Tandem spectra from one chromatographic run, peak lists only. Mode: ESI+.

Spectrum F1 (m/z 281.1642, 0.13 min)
57.072,1.57
84.080,1.12
121.028,4.36
122.031,4.62
123.032,3.35
149.022,67.09
150.025,84.42
151.027,100.00
205.086,5.60
206.086,8.70
207.090,20.06
221.023,1.25
281.164,33.72

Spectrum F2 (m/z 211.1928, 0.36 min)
77.037,1.28
81.070,1.25
88.111,100.00
91.052,4.65
102.127,2.25
105.031,2.21
109.101,1.02
147.115,1.10
149.057,5.69
151.039,1.20
151.075,2.31
151.107,2.74
152.126,1.20
165.047,2.86
165.094,1.34
169.105,3.35
193.082,2.52
193.122,4.26
194.077,4.85
194.140,2.81
211.189,23.99

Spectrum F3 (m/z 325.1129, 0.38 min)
96.920,6.10
104.990,2.42
112.896,1.88
114.891,6.64
119.048,2.57
120.962,2.60
145.048,2.13
150.980,16.88
160.898,11.81
161.017,39.14
161.037,2.25
165.098,1.52
205.025,12.67
219.031,4.36
219.075,4.37
242.045,4.13
242.872,3.68
243.006,5.52
243.020,18.06
243.059,5.52
243.076,6.44
243.089,2.76
243.107,6.44
243.141,1.84
264.930,6.24
265.016,7.69
265.089,2.88
265.110,2.88
265.140,3.84
267.046,6.75
268.997,30.14
280.167,1.98
283.011,10.92
283.036,2.98
325.111,100.00

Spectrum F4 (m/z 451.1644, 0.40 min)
104.992,3.65
112.895,30.43
114.892,26.27
120.966,5.52
122.924,3.94
122.963,11.68
136.938,27.71
144.925,3.18
186.994,6.67
202.967,12.77
204.927,3.77
204.967,39.89
218.941,13.23
268.998,6.43
270.829,20.98
270.953,3.48
278.897,3.09
284.973,14.42
285.978,4.22
286.929,21.11
286.971,100.00
287.065,2.93
292.875,32.41
294.875,39.73
300.945,22.68
302.945,5.25
308.928,4.87
331.129,6.99
352.892,4.17
368.855,8.19
368.875,2.92
368.939,7.93
368.971,7.80
369.007,3.97
390.930,5.18
395.100,9.40

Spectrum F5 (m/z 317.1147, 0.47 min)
85.026,0.50
135.082,0.89
136.082,0.69
136.939,44.48
160.899,0.69
176.873,0.61
196.952,1.02
218.942,27.37
234.917,9.63
257.008,0.50
257.060,0.71
263.243,0.54
273.072,0.53
300.151,1.38
317.114,100.00

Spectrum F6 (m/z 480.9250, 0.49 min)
119.045,2.21
136.938,46.12
136.981,4.75
149.016,4.95
160.902,14.16
176.869,6.07
176.880,4.05
180.962,2.73
202.964,3.51
202.977,7.23
218.945,21.98
234.908,7.78
234.927,4.66
300.945,36.33
300.972,7.04
301.136,7.04
316.923,44.90
317.083,1.81
317.114,100.00
338.922,5.60
347.114,1.89
356.777,7.67
383.185,3.97
398.923,4.05
399.190,2.03
419.080,4.15
420.956,12.49
421.157,8.33
421.248,2.08
436.989,16.97
480.928,37.82

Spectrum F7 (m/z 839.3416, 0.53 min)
425.136,45.92
453.167,100.00
839.341,14.58

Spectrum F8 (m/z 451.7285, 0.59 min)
165.032,20.82
183.045,21.93
229.001,97.03
371.173,6.24
379.114,6.31
435.161,62.78
435.173,100.00

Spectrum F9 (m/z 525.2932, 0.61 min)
111.052,1.53
111.091,100.00
119.083,4.43
119.095,1.23
135.079,3.00
415.207,5.64
437.203,1.57
443.228,2.38
525.290,86.43

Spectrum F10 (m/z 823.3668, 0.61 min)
409.162,20.23
437.193,100.00
823.369,33.62

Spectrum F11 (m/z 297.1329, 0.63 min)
57.034,1.16
57.073,2.10
69.032,2.56
79.057,4.19
81.072,1.39
93.074,1.19
105.072,11.78
107.084,1.28
122.034,2.04
131.078,1.41
133.065,100.00
133.099,1.07
134.084,1.07
139.079,1.45
139.109,1.45
145.104,2.78
147.066,4.11
149.021,60.21
149.060,1.13
150.026,51.46
151.037,1.52
151.073,3.16
163.147,1.57
185.029,2.93
187.159,2.11
205.082,6.84
206.092,13.72
237.062,1.42
237.157,2.85
261.183,3.49
279.120,11.88
279.211,2.57
279.224,6.99
280.160,19.82
297.133,73.83

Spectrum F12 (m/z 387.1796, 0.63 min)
69.034,1.70
77.039,1.75
79.054,1.59
85.029,0.86
93.071,2.48
103.054,1.52
105.070,85.25
111.044,1.13
119.049,2.92
119.083,1.17
121.064,14.23
127.038,1.00
129.054,2.44
133.064,1.75
147.063,2.87
159.116,0.89
175.015,4.77
183.118,0.96
219.137,1.68
267.123,6.58
275.063,1.40
281.101,3.33
331.131,13.87
369.164,1.51
369.205,1.53
387.183,100.00

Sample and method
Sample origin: Mus musculus
This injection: strain: C57BL/6; material: sciatic nerve; treatment: control diet; time: 24 weeks of age
Title: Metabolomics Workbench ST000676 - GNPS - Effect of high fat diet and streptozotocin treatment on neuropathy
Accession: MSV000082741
